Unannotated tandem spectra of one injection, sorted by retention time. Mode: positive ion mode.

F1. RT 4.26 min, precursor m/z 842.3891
47.041; 13 | 65.957; 13 | 68.924; 13 | 85.864; 13 | 87.925; 13
102.085; 13 | 127.092; 13 | 139.860; 13 | 158.077; 13 | 186.780; 13
192.930; 13 | 202.095; 13 | 268.045; 13 | 302.214; 13 | 313.953; 13
329.056; 13 | 333.987; 13 | 344.306; 13 | 421.277; 13 | 564.210; 27
711.294; 100 | 812.252; 27

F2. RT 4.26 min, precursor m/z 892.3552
77.942; 15 | 119.055; 15 | 134.992; 15 | 140.070; 15 | 162.049; 15
165.009; 15 | 190.172; 15 | 211.930; 15 | 222.252; 30 | 235.766; 15
248.175; 15 | 327.200; 15 | 342.334; 15 | 372.315; 30 | 389.298; 15
398.789; 15 | 443.707; 15 | 568.541; 15 | 711.287; 45 | 727.287; 30
761.270; 100 | 782.239; 30

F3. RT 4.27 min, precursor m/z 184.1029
56.969; 3 | 57.986; 3 | 67.054; 9 | 75.075; 3 | 81.057; 3
83.000; 100 | 84.002; 6 | 84.998; 6 | 86.095; 3 | 86.966; 3
95.055; 12 | 96.088; 6 | 98.986; 6 | 101.011; 33 | 101.953; 6
103.005; 3 | 111.009; 58 | 112.007; 3 | 113.008; 3 | 124.078; 22
125.002; 3 | 135.014; 3

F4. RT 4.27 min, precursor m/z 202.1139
41.039; 6 | 42.033; 3 | 43.020; 6 | 55.004; 3 | 56.017; 3
56.966; 3 | 70.034; 6 | 82.998; 9 | 91.053; 12 | 95.052; 6
96.084; 9 | 98.025; 15 | 98.976; 6 | 100.983; 9 | 102.973; 15
111.010; 6 | 115.014; 6 | 118.068; 70 | 119.079; 41 | 120.061; 6
124.077; 12 | 156.045; 100

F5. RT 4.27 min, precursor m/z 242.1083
54.987; 6 | 56.966; 3 | 69.060; 3 | 71.954; 6 | 82.999; 6
86.104; 3 | 97.058; 3 | 98.976; 100 | 99.981; 25 | 101.010; 3
101.947; 3 | 111.047; 3 | 112.071; 3 | 113.097; 3 | 118.069; 3
119.076; 6 | 122.901; 3 | 141.040; 6 | 156.046; 9 | 170.057; 9
224.095; 14 | 242.105; 12

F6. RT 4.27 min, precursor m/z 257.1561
54.986; 2 | 56.966; 2 | 58.065; 1 | 60.963; 1 | 71.956; 1
74.096; 1 | 80.996; 4 | 82.112; 1 | 85.002; 1 | 86.100; 2
87.103; 1 | 96.081; 24 | 98.978; 93 | 116.989; 2 | 140.072; 100
154.941; 8 | 170.088; 4 | 172.071; 8 | 174.046; 2 | 196.948; 2
214.965; 5 | 216.062; 6

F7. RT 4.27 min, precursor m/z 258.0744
55.981; 3 | 56.965; 5 | 59.074; 1 | 83.979; 7 | 86.099; 3
96.084; 3 | 98.976; 100 | 99.976; 4 | 128.005; 100 | 137.994; 5
139.016; 3 | 140.073; 14 | 141.071; 5 | 146.018; 5 | 156.001; 19
174.049; 3 | 183.996; 4 | 192.043; 4 | 200.073; 15 | 210.052; 13
240.069; 4 | 258.073; 3

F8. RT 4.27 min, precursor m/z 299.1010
55.983; 2 | 83.975; 3 | 98.979; 5 | 128.005; 100 | 137.995; 2
141.071; 2 | 146.015; 2 | 154.937; 3 | 156.001; 11 | 158.019; 3
168.038; 2 | 184.000; 11 | 186.049; 9 | 192.039; 3 | 200.069; 66
210.048; 32 | 218.085; 3 | 228.059; 4 | 240.058; 14 | 256.973; 3
258.076; 66 | 276.089; 4

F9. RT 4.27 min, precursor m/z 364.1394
57.043; 8 | 128.010; 39 | 137.994; 16 | 156.009; 8 | 169.114; 8
170.053; 8 | 173.035; 8 | 183.998; 16 | 186.049; 16 | 191.006; 8
200.069; 32 | 200.817; 8 | 210.054; 24 | 214.998; 8 | 228.068; 8
244.050; 8 | 245.035; 8 | 258.076; 39 | 301.755; 16 | 304.177; 16
323.136; 100 | 341.158; 16

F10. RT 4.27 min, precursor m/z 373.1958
104.107; 11 | 112.030; 4 | 184.089; 44 | 194.073; 8 | 211.750; 8
212.090; 8 | 218.950; 8 | 224.080; 8 | 226.005; 8 | 242.098; 100
243.125; 15 | 244.024; 8 | 252.981; 8 | 260.116; 11 | 271.960; 8
281.106; 8 | 284.076; 8 | 299.122; 8 | 319.081; 8 | 323.136; 8
325.167; 15 | 373.197; 15

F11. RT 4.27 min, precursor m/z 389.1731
128.005; 8 | 129.057; 2 | 186.051; 2 | 200.063; 11 | 210.056; 3
214.961; 2 | 240.060; 4 | 242.111; 2 | 257.293; 2 | 258.073; 100
276.094; 5 | 286.043; 2 | 329.061; 2

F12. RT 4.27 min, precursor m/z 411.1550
86.100; 27 | 128.002; 14 | 133.094; 14 | 177.980; 14 | 182.972; 14
186.984; 14 | 189.013; 14 | 200.071; 14 | 232.037; 27 | 239.001; 41
253.059; 27 | 258.082; 69 | 276.084; 27 | 280.064; 80 | 281.085; 82
312.083; 27 | 328.050; 55 | 329.056; 69 | 337.082; 27 | 363.131; 87
393.140; 55 | 411.159; 100

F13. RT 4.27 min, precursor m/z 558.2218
43.934; 1 | 93.912; 1 | 111.954; 1 | 174.814; 1 | 206.802; 1
238.777; 1 | 281.083; 1 | 284.960; 1 | 312.076; 1 | 312.945; 1
325.061; 1 | 328.058; 3 | 329.046; 1 | 330.698; 1 | 363.131; 1
379.104; 3 | 393.093; 1 | 411.174; 3 | 427.130; 100 | 445.141; 4
492.680; 3 | 498.273; 3

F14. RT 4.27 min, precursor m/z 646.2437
323.775; 3 | 327.203; 3 | 379.101; 3 | 382.650; 3 | 390.750; 3
408.204; 3 | 422.932; 3 | 426.680; 3 | 427.124; 23 | 429.078; 3
430.287; 3 | 445.144; 3 | 481.119; 3 | 488.077; 3 | 493.101; 3
497.116; 3 | 515.137; 100 | 542.001; 7 | 558.234; 7 | 580.676; 7
586.094; 7 | 615.736; 7

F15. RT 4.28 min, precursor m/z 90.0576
41.030; 33 | 42.037; 29 | 43.024; 29 | 44.052; 100 | 45.034; 33
50.923; 29 | 53.961; 29 | 61.017; 29 | 62.965; 29 | 73.053; 29
79.907; 29 | 81.992; 29 | 82.972; 29 | 85.932; 29

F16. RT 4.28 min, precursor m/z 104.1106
42.035; 1 | 43.019; 1 | 44.051; 33 | 45.036; 33 | 58.067; 68
59.075; 6 | 60.083; 100 | 104.110; 9

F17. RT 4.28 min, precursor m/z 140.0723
44.051; 10 | 45.034; 3 | 54.986; 87 | 56.966; 10 | 58.067; 94
59.074; 5 | 60.083; 84 | 71.074; 1 | 71.953; 33 | 73.955; 1
81.058; 1 | 96.080; 2 | 96.999; 1 | 98.978; 100 | 104.111; 15
116.992; 1

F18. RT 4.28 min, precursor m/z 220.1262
41.040; 5 | 43.019; 23 | 45.033; 7 | 57.070; 15 | 59.049; 16
67.055; 21 | 69.072; 10 | 70.030; 27 | 72.046; 62 | 73.029; 10
85.068; 27 | 90.057; 100 | 95.054; 17 | 96.083; 10 | 98.026; 61
100.043; 5 | 103.080; 11 | 113.061; 10 | 124.080; 63 | 142.090; 16
184.104; 6 | 202.116; 6

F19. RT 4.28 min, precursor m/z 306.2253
43.020; 15 | 57.070; 22 | 59.051; 15 | 60.056; 15 | 67.053; 22
69.072; 15 | 70.031; 37 | 72.049; 37 | 73.033; 22 | 85.067; 46
90.057; 80 | 95.051; 22 | 98.025; 60 | 100.043; 15 | 103.081; 15
112.079; 15 | 118.091; 43 | 124.080; 100 | 142.092; 22 | 170.055; 22
174.046; 22 | 189.140; 29

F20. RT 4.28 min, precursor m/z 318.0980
55.981; 7 | 86.100; 15 | 98.979; 7 | 99.971; 7 | 107.988; 7
121.054; 7 | 128.004; 100 | 130.090; 7 | 138.086; 7 | 155.999; 15
158.013; 22 | 167.804; 7 | 170.057; 7 | 176.071; 15 | 178.044; 15
187.051; 22 | 196.052; 15 | 200.069; 37 | 210.048; 22 | 238.975; 15
240.067; 15 | 258.076; 79

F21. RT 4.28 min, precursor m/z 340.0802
51.950; 10 | 56.014; 10 | 69.074; 10 | 82.980; 10 | 86.096; 31
98.979; 20 | 99.980; 20 | 104.095; 10 | 128.007; 20 | 132.110; 20
187.045; 20 | 200.069; 20 | 222.049; 31 | 232.041; 20 | 240.069; 20
240.993; 41 | 250.048; 100 | 256.971; 76 | 257.985; 64 | 262.055; 20
280.056; 56 | 292.057; 20

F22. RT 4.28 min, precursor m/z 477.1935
200.069; 5 | 212.182; 5 | 226.113; 5 | 240.991; 5 | 250.041; 5
256.982; 10 | 258.082; 77 | 258.971; 5 | 276.082; 15 | 286.179; 5
313.995; 5 | 315.012; 5 | 328.363; 5 | 329.123; 15 | 337.162; 5
346.058; 10 | 347.128; 15 | 356.043; 5 | 417.143; 10 | 429.166; 10
459.183; 24 | 477.197; 100

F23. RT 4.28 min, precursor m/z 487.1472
92.070; 5 | 114.032; 5 | 124.064; 5 | 131.058; 5 | 189.117; 5
215.974; 5 | 236.077; 5 | 238.191; 5 | 244.057; 5 | 256.973; 5
258.080; 9 | 292.160; 5 | 308.027; 9 | 325.051; 9 | 328.065; 5
329.056; 14 | 356.056; 18 | 397.116; 18 | 427.121; 100 | 445.126; 9
459.183; 9 | 477.206; 9

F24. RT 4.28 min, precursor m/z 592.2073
249.928; 10 | 275.823; 10 | 297.995; 10 | 321.208; 10 | 330.327; 10
387.974; 10 | 396.995; 10 | 409.087; 9 | 427.116; 60 | 443.453; 10
458.563; 10 | 461.107; 100 | 472.114; 10 | 479.979; 10 | 487.183; 10
498.882; 10 | 510.017; 20 | 515.896; 10 | 532.090; 10 | 561.167; 10
574.182; 10 | 592.207; 41

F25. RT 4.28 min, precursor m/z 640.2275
105.901; 16 | 130.007; 16 | 165.848; 16 | 176.071; 16 | 252.757; 16
253.869; 16 | 319.847; 16 | 323.073; 16 | 345.172; 16 | 391.737; 16
432.380; 16 | 438.344; 16 | 461.103; 31 | 481.424; 16 | 509.180; 16
544.005; 16 | 558.161; 16 | 574.708; 16 | 576.353; 16 | 578.447; 16
580.209; 100 | 592.193; 31

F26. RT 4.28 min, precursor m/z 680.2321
96.083; 25 | 154.057; 25 | 189.955; 25 | 200.176; 25 | 210.060; 25
230.039; 25 | 243.180; 25 | 255.093; 25 | 308.141; 25 | 450.441; 25
468.037; 25 | 489.223; 25 | 515.143; 100 | 519.423; 25 | 531.608; 25
549.658; 25 | 557.448; 25 | 580.206; 25 | 584.153; 25 | 584.690; 25
585.009; 25 | 663.483; 50

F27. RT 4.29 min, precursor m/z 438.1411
86.095; 8 | 118.958; 5 | 119.113; 5 | 124.094; 5 | 125.905; 5
137.985; 5 | 143.135; 5 | 155.065; 5 | 158.206; 5 | 258.076; 100
276.089; 10 | 307.162; 42 | 318.090; 15 | 325.170; 8 | 356.045; 12
376.119; 8 | 378.070; 8 | 380.043; 8 | 397.001; 10 | 397.135; 8
420.156; 8 | 438.141; 12

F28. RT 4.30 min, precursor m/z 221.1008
60.083; 5 | 104.111; 100 | 130.071; 3 | 132.048; 5 | 157.082; 2
158.066; 3

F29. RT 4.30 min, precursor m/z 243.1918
60.081; 4 | 98.978; 1 | 104.109; 100

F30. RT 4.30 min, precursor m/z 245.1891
56.965; 3 | 60.087; 3 | 67.983; 3 | 81.999; 1 | 83.002; 1
84.001; 1 | 101.008; 1 | 102.015; 1 | 102.971; 5 | 104.109; 100
114.038; 1 | 142.038; 2 | 147.017; 1 | 154.940; 1 | 158.029; 1
176.048; 1 | 186.024; 1 | 190.024; 1

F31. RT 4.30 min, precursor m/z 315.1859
45.034; 2 | 60.083; 2 | 67.978; 2 | 87.056; 2 | 98.979; 11
100.974; 2 | 104.109; 100 | 112.079; 2 | 124.006; 2 | 145.937; 2
154.077; 5 | 154.940; 3 | 155.978; 2 | 158.994; 2 | 170.057; 3
172.985; 2 | 179.106; 2 | 186.024; 3 | 190.024; 2 | 204.028; 2
214.959; 3 | 256.977; 9

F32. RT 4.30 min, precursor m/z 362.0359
57.069; 7 | 83.042; 7 | 86.099; 7 | 98.978; 30 | 110.051; 7
148.969; 15 | 153.163; 7 | 154.032; 7 | 154.939; 15 | 172.950; 15
174.937; 15 | 196.954; 15 | 214.963; 37 | 231.085; 22 | 256.973; 100
260.969; 30 | 264.089; 15 | 269.963; 15 | 270.973; 30 | 274.974; 15
302.156; 30 | 328.047; 15

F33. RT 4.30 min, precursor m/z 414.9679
73.035; 3 | 98.976; 5 | 198.991; 3 | 218.956; 3 | 243.052; 7
244.026; 3 | 245.035; 3 | 256.973; 100 | 270.060; 9 | 272.312; 3
274.995; 7 | 284.005; 3 | 288.084; 3 | 310.727; 3 | 312.086; 5
313.070; 3 | 314.065; 19 | 320.129; 3 | 326.895; 3 | 328.936; 3
329.133; 5 | 357.130; 5

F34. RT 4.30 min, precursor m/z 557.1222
44.940; 4 | 46.934; 4 | 166.934; 4 | 167.834; 8 | 188.235; 4
202.135; 4 | 241.239; 4 | 249.244; 4 | 255.302; 4 | 256.977; 11
258.288; 4 | 267.050; 8 | 328.065; 8 | 338.968; 8 | 399.129; 8
414.964; 11 | 445.891; 8 | 456.038; 8 | 495.075; 8 | 497.097; 8
504.538; 8 | 557.122; 100

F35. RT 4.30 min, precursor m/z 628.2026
208.251; 5 | 210.825; 5 | 210.963; 5 | 226.058; 5 | 231.196; 5
242.129; 5 | 245.764; 5 | 254.117; 5 | 256.759; 5 | 274.820; 5
290.184; 5 | 297.113; 5 | 297.714; 5 | 328.058; 10 | 355.086; 5
410.051; 15 | 486.051; 15 | 553.242; 10 | 557.116; 10 | 568.113; 10
604.683; 10 | 628.196; 100

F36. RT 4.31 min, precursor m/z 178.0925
43.024; 6 | 44.048; 7 | 68.052; 14 | 69.031; 7 | 79.057; 7
98.982; 7 | 104.048; 7 | 106.063; 7 | 113.981; 14 | 115.053; 7
117.057; 14 | 119.093; 7 | 122.065; 7 | 124.083; 7 | 128.935; 7
132.085; 53 | 134.099; 14 | 150.064; 14 | 160.083; 14 | 161.081; 7
174.077; 7 | 178.092; 100

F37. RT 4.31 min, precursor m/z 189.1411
43.032; 3 | 56.965; 3 | 60.058; 9 | 68.050; 3 | 70.065; 100
84.084; 2 | 85.068; 2 | 91.048; 2 | 98.063; 2 | 98.980; 3
106.969; 5 | 112.089; 5 | 112.928; 2 | 118.072; 2 | 119.079; 2
127.076; 2 | 128.061; 2 | 130.090; 5 | 133.084; 2 | 144.078; 2
147.073; 2 | 178.088; 3

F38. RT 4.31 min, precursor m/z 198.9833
54.986; 8 | 55.988; 4 | 56.968; 4 | 57.938; 12 | 68.038; 4
70.063; 4 | 71.953; 8 | 73.049; 4 | 74.099; 4 | 74.933; 4
82.999; 8 | 85.944; 12 | 94.970; 4 | 96.997; 8 | 98.978; 100
99.983; 12 | 102.850; 4 | 106.971; 4 | 111.004; 8 | 116.953; 8
126.972; 67 | 144.962; 26

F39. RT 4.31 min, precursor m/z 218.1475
57.035; 2 | 60.083; 3 | 85.032; 100 | 144.107; 1

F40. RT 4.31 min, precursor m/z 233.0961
57.035; 2 | 60.082; 3 | 85.032; 100 | 144.107; 2

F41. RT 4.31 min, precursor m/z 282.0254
56.969; 5 | 65.079; 3 | 65.950; 3 | 67.986; 3 | 72.944; 3
98.978; 100 | 99.980; 3 | 104.111; 3 | 105.045; 3 | 109.051; 3
111.000; 3 | 112.010; 30 | 116.989; 3 | 138.032; 20 | 156.002; 11
170.038; 3 | 176.009; 5 | 178.032; 5 | 198.983; 5 | 240.993; 24
259.013; 5 | 270.055; 5

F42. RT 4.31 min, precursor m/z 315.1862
60.082; 3 | 98.978; 15 | 104.109; 100 | 112.007; 2 | 126.134; 1
127.061; 1 | 134.986; 1 | 138.954; 2 | 140.995; 1 | 150.043; 1
151.102; 1 | 173.077; 2 | 179.114; 2 | 181.039; 2 | 200.063; 3
214.965; 2 | 232.932; 2 | 253.106; 2 | 254.947; 2 | 256.973; 9
274.999; 2 | 296.950; 3

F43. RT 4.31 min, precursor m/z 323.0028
76.041; 2 | 98.979; 49 | 104.107; 6 | 106.124; 2 | 132.915; 1
139.973; 1 | 150.129; 1 | 154.046; 1 | 155.992; 1 | 157.091; 1
158.091; 1 | 158.997; 1 | 161.056; 1 | 163.022; 1 | 194.007; 2
204.020; 2 | 210.048; 3 | 238.011; 2 | 240.260; 2 | 240.995; 100
241.875; 2 | 259.004; 8

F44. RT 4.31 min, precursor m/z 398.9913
98.979; 19 | 104.107; 9 | 154.932; 9 | 170.924; 9 | 180.990; 9
209.979; 23 | 214.971; 14 | 240.990; 19 | 250.103; 14 | 253.983; 23
256.973; 96 | 259.006; 14 | 268.038; 9 | 270.048; 9 | 274.987; 9
286.036; 100 | 295.994; 19 | 298.094; 9 | 304.056; 9 | 313.015; 9
314.007; 9 | 358.066; 23

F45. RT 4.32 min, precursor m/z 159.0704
42.922; 2 | 46.954; 2 | 49.067; 2 | 53.042; 2 | 54.011; 2
54.986; 44 | 56.967; 3 | 57.072; 3 | 57.939; 3 | 71.956; 21
82.985; 3 | 85.030; 3 | 88.016; 3 | 98.980; 100 | 100.976; 3
115.060; 8 | 117.059; 8 | 130.077; 5 | 132.087; 8 | 140.055; 3
142.068; 3 | 150.907; 3

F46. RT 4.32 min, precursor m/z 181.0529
54.986; 6 | 71.953; 3 | 98.979; 100

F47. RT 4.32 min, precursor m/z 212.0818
54.984; 1 | 56.965; 1 | 58.997; 1 | 71.954; 1 | 82.066; 3
85.012; 1 | 93.061; 1 | 98.978; 23 | 114.006; 1 | 124.026; 1
125.035; 1 | 126.038; 6 | 138.041; 1 | 139.052; 1 | 166.076; 12
167.081; 36 | 168.092; 4 | 170.033; 8 | 171.042; 3 | 184.047; 1
197.057; 7 | 212.083; 100

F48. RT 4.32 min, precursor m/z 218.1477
57.035; 3 | 60.083; 5 | 85.032; 100 | 144.107; 1

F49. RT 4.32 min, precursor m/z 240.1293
57.035; 2 | 60.083; 3 | 85.032; 100 | 144.107; 2

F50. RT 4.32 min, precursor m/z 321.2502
60.081; 1 | 98.978; 1 | 104.111; 100

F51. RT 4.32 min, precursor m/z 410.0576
60.081; 3 | 86.100; 3 | 99.052; 6 | 104.112; 39 | 121.089; 3
123.031; 3 | 149.031; 6 | 196.944; 3 | 204.032; 6 | 204.906; 3
213.981; 3 | 214.954; 18 | 215.090; 3 | 231.771; 3 | 232.180; 3
238.004; 6 | 252.060; 13 | 256.973; 10 | 328.047; 100 | 346.073; 10
369.098; 6 | 410.060; 10

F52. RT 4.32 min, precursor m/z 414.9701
78.972; 4 | 98.978; 8 | 172.959; 4 | 186.785; 4 | 198.969; 4
204.040; 4 | 214.977; 4 | 218.860; 4 | 243.052; 8 | 244.030; 8
245.030; 4 | 253.981; 4 | 256.196; 4 | 256.973; 100 | 263.046; 4
270.060; 12 | 274.987; 8 | 312.088; 8 | 314.072; 8 | 328.060; 16
357.136; 8 | 381.727; 8

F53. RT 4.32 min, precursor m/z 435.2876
60.083; 3 | 85.032; 8 | 159.073; 5 | 218.147; 100

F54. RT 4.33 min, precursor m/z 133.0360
40.028; 17 | 41.041; 22 | 42.045; 61 | 43.055; 17 | 43.936; 6
44.050; 56 | 45.054; 58 | 45.960; 6 | 49.013; 11 | 56.051; 22
57.058; 17 | 58.065; 17 | 58.998; 17 | 61.014; 48 | 68.060; 6
69.074; 28 | 70.075; 57 | 70.998; 11 | 72.007; 11 | 74.964; 6
86.100; 17 | 87.101; 100

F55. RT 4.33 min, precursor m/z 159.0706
42.033; 2 | 43.021; 2 | 54.987; 38 | 56.062; 2 | 56.966; 6
57.937; 2 | 67.950; 4 | 69.074; 2 | 71.953; 20 | 72.081; 4
85.032; 6 | 87.031; 2 | 90.026; 2 | 93.061; 2 | 98.976; 100
105.016; 2 | 115.059; 6 | 117.062; 6 | 130.075; 2 | 132.090; 6
142.073; 2 | 155.823; 2

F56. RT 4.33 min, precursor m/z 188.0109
43.015; 7 | 56.058; 7 | 56.966; 29 | 58.064; 14 | 71.954; 22
72.084; 22 | 79.982; 14 | 81.030; 7 | 82.001; 14 | 84.945; 7
86.959; 14 | 91.057; 22 | 98.979; 36 | 103.933; 14 | 115.060; 14
117.074; 14 | 118.066; 100 | 142.068; 29 | 143.076; 22 | 144.085; 22
146.071; 22 | 146.923; 22

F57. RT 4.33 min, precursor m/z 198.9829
44.052; 3 | 54.991; 3 | 55.989; 3 | 56.967; 7 | 57.938; 7
69.069; 3 | 71.954; 3 | 72.957; 3 | 74.934; 3 | 77.929; 3
83.001; 7 | 85.944; 10 | 97.002; 3 | 98.003; 3 | 98.980; 100
99.981; 17 | 113.987; 3 | 116.951; 7 | 126.973; 14 | 138.961; 7
144.960; 14 | 146.064; 7

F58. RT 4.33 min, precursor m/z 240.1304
45.033; 16 | 54.984; 16 | 56.966; 8 | 57.070; 8 | 57.936; 8
58.064; 8 | 73.029; 8 | 88.958; 16 | 98.975; 100 | 99.983; 16
101.961; 8 | 110.061; 8 | 117.062; 8 | 122.098; 16 | 124.045; 8
125.047; 8 | 126.972; 16 | 135.929; 8 | 144.962; 8 | 159.132; 8
166.079; 8 | 168.097; 8

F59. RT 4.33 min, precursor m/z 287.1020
56.960; 20 | 67.980; 60 | 77.015; 20 | 83.000; 20 | 85.092; 20
98.978; 40 | 99.970; 20 | 100.939; 20 | 102.957; 40 | 104.112; 80
108.888; 20 | 112.007; 100 | 114.959; 20 | 142.008; 40 | 154.935; 60
156.002; 80 | 160.974; 40 | 188.019; 60 | 196.946; 40 | 205.021; 40
214.960; 80 | 226.070; 40

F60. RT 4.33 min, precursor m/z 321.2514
60.082; 4 | 104.109; 100

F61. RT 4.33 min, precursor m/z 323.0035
56.053; 2 | 58.083; 2 | 60.083; 6 | 70.104; 2 | 74.884; 2
76.953; 2 | 84.043; 2 | 86.100; 4 | 98.979; 49 | 104.112; 100
104.953; 2 | 105.113; 6 | 106.115; 8 | 106.982; 2 | 116.987; 2
124.846; 2 | 133.035; 2 | 138.959; 2 | 145.947; 2 | 151.102; 2
240.995; 96 | 259.009; 6

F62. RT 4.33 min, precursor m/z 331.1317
56.969; 9 | 67.985; 9 | 71.891; 9 | 98.976; 100 | 104.112; 17
110.977; 9 | 112.012; 65 | 120.084; 9 | 138.028; 9 | 140.042; 17
142.061; 9 | 153.027; 17 | 154.937; 17 | 156.004; 96 | 170.053; 43
188.067; 17 | 213.050; 17 | 214.967; 17 | 230.075; 75 | 240.997; 43
243.122; 17 | 287.108; 17

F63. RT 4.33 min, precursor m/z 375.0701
98.975; 40 | 152.992; 20 | 155.999; 20 | 170.060; 40 | 176.939; 20
183.004; 20 | 183.993; 20 | 199.967; 20 | 200.942; 20 | 214.952; 20
218.154; 20 | 227.120; 20 | 228.038; 20 | 230.080; 20 | 233.048; 20
243.949; 20 | 244.057; 20 | 246.001; 20 | 253.117; 40 | 256.979; 100
272.001; 40 | 368.674; 40

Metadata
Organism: Homo sapiens
Mass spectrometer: ABI Sciex 6600 TripleTOF
Strain: MCF-7
Genotype: wild type
Material: breast cancer cells
Sample: sample source: MCF-7 cell; treatment: Wild-type; chromatography: Reversed phase; ACQUITY UPLC BEH Amide (100 x 2.1mm,1.7um)
Title: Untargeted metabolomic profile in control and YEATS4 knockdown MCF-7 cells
